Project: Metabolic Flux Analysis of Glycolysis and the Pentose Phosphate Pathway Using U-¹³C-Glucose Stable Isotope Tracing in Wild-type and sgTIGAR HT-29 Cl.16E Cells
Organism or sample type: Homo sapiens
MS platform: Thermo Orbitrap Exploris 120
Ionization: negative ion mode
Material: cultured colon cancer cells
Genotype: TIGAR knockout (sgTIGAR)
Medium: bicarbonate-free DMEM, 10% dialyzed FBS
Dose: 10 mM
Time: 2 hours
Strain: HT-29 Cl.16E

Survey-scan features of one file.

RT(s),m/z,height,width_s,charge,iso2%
368,203.0148,2.1e5,3,-,-
368,112.0122,9.6e5,1,-,-
368,113.0155,7.3e5,1,-,-
368,173.0092,6.9e5,2,1,-
368,236.9880,6.5e5,4,-,-
368,516.1067,6.2e5,2,1,16
368,87.0088,5.8e5,2,-,-
368,129.0194,3.6e5,2,-,-
368,196.0365,2.8e5,1,-,-
368,114.0188,2.6e5,1,-,-
368,289.1154,2.5e5,2,-,-
368,175.0159,2.2e5,2,-,-
369,141.0170,1.4e6,2,-,-
369,216.9093,5.8e5,1,-,-
369,98.9559,5.6e5,1,-,-
369,275.0079,2.4e5,1,-,-
369,337.0405,2.1e5,3,-,-
369,174.9374,9.9e5,1,-,-
369,363.0099,5.2e5,1,-,-
370,179.8826,1.3e6,1,-,-
370,377.9935,6.6e5,2,-,-
370,295.8936,3.2e5,2,-,-
370,236.8837,2.4e5,2,-,-
370,639.8726,2.2e5,2,-,-
370,156.9269,2.2e5,2,-,-
370,196.8853,1.0e6,2,-,-
370,116.9286,8.6e5,9,-,-
370,97.9594,6.1e5,1,-,-
370,617.8918,4.5e5,2,-,-
370,176.9169,4.3e5,2,-,-
370,336.8589,3.9e5,2,-,-
370,456.8079,3.6e5,2,-,-
370,195.9268,3.4e5,2,-,-
370,497.9426,2.8e5,2,-,-
370,260.8395,2.8e5,2,-,-
370,79.9573,2.7e5,2,-,-
370,519.9243,2.6e5,2,-,-
370,737.8414,2.3e5,2,-,-
370,218.9052,2.3e5,2,-,-
370,118.9421,2.2e5,2,-,-
370,576.7568,2.0e5,2,-,-
370,238.8914,1.9e5,2,-,-
370,261.8348,1.9e5,1,-,-
370,358.8407,2.0e5,2,-,-
371,594.0951,1.5e6,2,1,5
371,174.9374,1.4e6,2,-,-
371,249.0381,5.7e5,2,-,-
371,252.9147,3.5e5,2,-,-
371,243.0180,3.4e5,1,-,-
371,200.9451,3.4e5,2,-,-
371,593.0917,3.1e5,2,-,-
371,196.8948,2.8e5,2,-,-
371,293.9971,2.7e5,2,-,-
371,260.8733,2.2e5,3,-,-
371,294.9934,1.2e6,1,1,24
371,588.0750,8.5e5,3,1,5
371,112.0122,8.4e5,1,-,-
371,173.0092,7.6e5,1,-,-
371,113.0155,7.0e5,1,-,-
371,134.8947,5.3e5,5,-,-
371,87.0087,4.9e5,1,-,-
371,599.1119,4.7e5,2,1,10
371,372.9706,2.0e5,1,-,-
371,236.9880,7.4e5,3,1,-
371,146.0459,6.9e5,1,-,-
371,129.0194,3.7e5,1,-,-
371,114.0188,2.6e5,1,-,-
371,196.0365,2.6e5,1,1,-
371,102.0561,2.0e5,17,-,-
371,136.0243,1.1e6,3,-,-
372,88.0404,2.0e5,8,-,-
372,282.9577,1.9e5,2,-,-
372,141.0170,1.6e6,4,-,-
372,146.9660,3.2e5,2,-,-
372,96.9696,1.2e6,2,-,-
373,238.9948,2.1e5,3,-,-
373,314.9653,2.1e5,1,-,-
373,235.9916,1.9e5,3,-,-
373,194.9058,1.4e6,4,-,-
373,241.0595,5.8e5,4,-,-
373,294.9934,2.5e5,1,-,-
373,112.0121,6.2e5,5,-,-
373,195.0331,4.5e5,3,-,-
373,113.0155,4.5e5,2,-,-
373,85.0043,2.2e5,30,-,-
374,308.9783,2.6e5,3,-,-
374,216.0181,1.9e5,2,-,-
374,259.0224,1.4e6,2,-,-
374,538.9483,5.3e5,4,1,-
374,803.4344,3.3e5,4,-,-
374,211.0013,3.2e5,3,-,-
374,187.9957,1.1e6,1,-,-
374,625.9348,5.6e5,6,-,-
374,590.9888,5.2e5,3,-,-
374,711.0227,5.2e5,4,-,-
374,518.9797,3.9e5,3,-,-
374,534.4768,2.6e5,3,-,-
374,115.0037,1.8e6,2,-,-
374,510.0019,1.4e6,4,-,-
374,135.0210,1.1e6,2,-,-
374,781.4559,8.3e5,4,1,21
374,795.4524,7.1e5,4,2,-
374,792.4428,7.0e5,4,2,-
374,786.4725,7.0e5,2,2,-
374,591.9930,6.6e5,4,-,-
374,192.0231,6.3e5,5,-,-
374,304.4705,4.8e5,2,2,-
374,797.9601,4.5e5,3,2,-
374,793.9444,3.2e5,3,2,-
374,284.9783,2.9e5,2,-,-
374,508.0113,2.9e5,3,-,-
374,542.4577,2.8e5,4,-,-
374,135.0442,2.5e5,3,-,-
374,716.0400,2.5e5,4,1,-
374,1035.9552,2.4e5,4,-,-
374,395.9133,2.4e5,2,-,-
374,447.9915,2.4e5,4,1,-
374,260.8608,2.3e5,4,-,-
374,1039.9699,2.2e5,5,-,-
374,550.9853,2.2e5,3,1,-
374,576.9461,2.2e5,2,-,-
374,612.9404,2.1e5,3,1,-
374,809.4500,1.9e5,2,-,-
374,547.9431,1.9e5,2,-,-
375,415.9307,1.9e6,4,1,13
375,202.0788,1.8e6,3,1,-
375,508.9984,1.4e6,5,-,-
375,783.9643,1.1e6,4,2,-
375,202.0263,1.1e6,5,1,11
375,203.0866,9.5e5,4,-,-
375,521.9900,7.7e5,3,2,-
375,236.0234,6.6e5,3,-,-
375,545.9683,5.2e5,4,1,-
375,278.8717,4.5e5,4,-,-
375,607.9243,4.1e5,3,1,-
375,539.4495,3.6e5,4,1,-
375,471.0188,3.4e5,2,1,-
375,158.9391,2.7e5,2,-,-
375,402.9949,2.3e5,4,-,-
375,712.1609,2.2e5,2,-,-
375,272.4805,2.2e5,3,-,-
375,267.4841,2.1e5,3,-,-
375,609.9609,1.6e6,7,1,-
375,466.0020,7.8e5,4,1,15
375,533.4752,5.2e5,2,-,-
375,562.9059,4.2e5,5,-,-
375,806.9413,3.8e5,2,1,-
375,296.8823,3.4e5,3,-,-
375,312.4637,3.3e5,4,-,-
375,803.9354,2.7e5,5,2,-
375,346.0557,2.5e5,7,-,-
375,689.0545,2.5e5,6,-,-
375,302.4640,1.9e5,4,-,-
375,794.9518,8.2e5,4,-,-
375,781.9571,6.0e5,4,2,-
375,565.9553,5.9e5,4,1,-
375,554.9565,3.9e5,6,1,-
375,669.9696,3.5e5,3,-,-
375,265.1478,3.0e5,4,-,-
375,570.9720,2.9e5,2,-,-
375,712.0256,1.9e5,4,-,-
375,311.4692,1.9e5,3,-,-
375,549.9398,9.5e5,7,1,-
375,266.9824,9.2e5,3,1,-
375,614.9777,6.6e5,6,1,-
375,541.4567,5.4e5,5,2,-
375,797.4591,3.7e5,4,-,-
375,1034.9531,3.1e5,5,-,-
375,264.9759,3.0e5,3,-,-
376,805.9424,4.2e5,5,2,-
376,265.4819,3.9e5,4,-,-
376,264.9801,3.2e5,4,-,-
376,408.0115,2.2e5,5,-,-
376,1040.9722,2.1e5,2,-,-
376,552.9494,1.9e5,2,-,-
376,514.0146,3.3e5,5,-,-
376,630.9513,2.2e5,6,-,-
376,184.0102,1.9e5,5,-,-
376,817.4353,1.9e5,4,1,61
376,217.0030,1.3e6,7,-,-
376,782.9576,3.2e5,4,-,-
376,813.9299,1.9e5,2,2,-
377,96.9601,8.6e5,2,-,-
377,603.9565,2.4e5,6,-,-
377,141.0169,1.1e6,2,-,-
377,194.0297,3.2e5,6,-,-
377,235.9737,2.3e5,7,-,-
377,611.9575,2.4e5,6,-,-
378,532.9872,8.5e5,9,-,-
378,113.0155,6.2e5,5,-,-
378,647.9157,2.8e5,10,1,-
378,173.0091,6.3e5,7,1,-
378,631.9413,2.6e5,7,1,-
378,85.0295,2.6e5,11,-,-
378,816.9370,2.0e5,6,-,-
378,533.9906,2.3e5,8,1,-
378,691.9644,2.1e5,9,1,-
378,538.9555,1.9e5,4,2,-
379,196.8949,6.7e5,5,-,-
379,194.0297,2.8e5,1,-,-
